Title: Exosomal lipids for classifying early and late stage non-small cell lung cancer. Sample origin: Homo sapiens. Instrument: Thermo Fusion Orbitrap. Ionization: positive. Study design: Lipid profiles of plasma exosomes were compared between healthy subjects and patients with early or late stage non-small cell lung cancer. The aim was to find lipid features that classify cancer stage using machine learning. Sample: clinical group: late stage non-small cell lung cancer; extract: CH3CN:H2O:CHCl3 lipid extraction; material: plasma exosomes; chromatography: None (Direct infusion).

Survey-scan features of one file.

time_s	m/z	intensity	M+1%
53	555.354	3.8e4	-
58	833.240	3.6e4	-
58	327.078	3.3e4	-
69	431.247	3.4e4	-
75	844.739	3.9e4	-
75	371.358	3.8e4	-
75	812.672	3.7e4	-
80	731.631	4.1e4	-
80	383.331	4.1e4	-
80	693.637	4.0e4	-
80	759.587	3.9e4	-
80	399.326	3.3e4	-
85	745.647	4.0e4	-
85	233.150	3.9e4	-
91	746.606	3.1e4	-
101	569.433	3.9e4	-
101	446.888	3.9e4	-
101	290.296	3.1e4	-
107	729.591	3.6e4	-
107	582.863	3.5e4	-
112	907.772	3.6e4	-
118	310.201	4.1e4	-
128	234.134	3.7e4	-
183	205.101	2.5e3	19
183	205.097	1.4e3	-
189	192.093	9.1e2	-
189	190.073	5.8e2	-
189	218.073	5.4e2	-
189	206.109	4.7e2	-
189	205.088	4.0e2	-
195	216.081	6.7e2	-
195	201.077	3.0e2	-
223	214.253	4.1e4	-
223	522.356	4.0e4	-
223	567.741	3.3e4	-
228	555.354	4.0e4	-
228	273.185	3.7e4	-
234	644.625	3.8e4	-
234	645.579	3.7e4	-
239	921.731	3.6e4	-
244	242.284	4.1e4	-
244	313.274	4.1e4	-
244	390.313	3.7e4	-
250	551.632	4.1e4	-
250	342.212	3.9e4	-
250	792.590	3.9e4	-
261	511.328	4.1e4	-
261	832.241	4.0e4	-
277	286.201	3.7e4	-
298	473.279	4.0e4	-
298	812.672	3.7e4	-
304	323.222	3.9e4	-
325	247.169	4.0e4	-
336	263.164	4.0e4	-
341	204.084	4.1e4	-
341	760.219	3.9e4	-
347	696.526	4.1e4	-
358	786.657	3.6e4	-
514	202.073	7.5e2	-
514	190.065	7.5e2	-
514	190.073	6.7e2	-
514	205.088	5.5e2	-
514	206.109	5.1e2	-
514	193.101	4.3e2	-
514	202.084	3.5e2	-
514	201.969	3.4e2	-
520	204.093	6.7e3	-
520	214.065	8.7e2	-
520	202.107	3.6e2	-
526	202.075	1.3e3	-
526	202.048	4.8e2	-
526	178.078	4.8e2	-
532	203.088	3.9e2	-
532	201.647	3.5e2	-
538	202.080	1.4e3	-
544	202.080	1.7e3	-
549	216.081	8.0e2	-
549	219.080	5.5e2	-
549	203.089	3.9e2	-
583	200.201	3.8e4	-
583	852.793	3.8e4	-
588	903.741	3.8e4	-
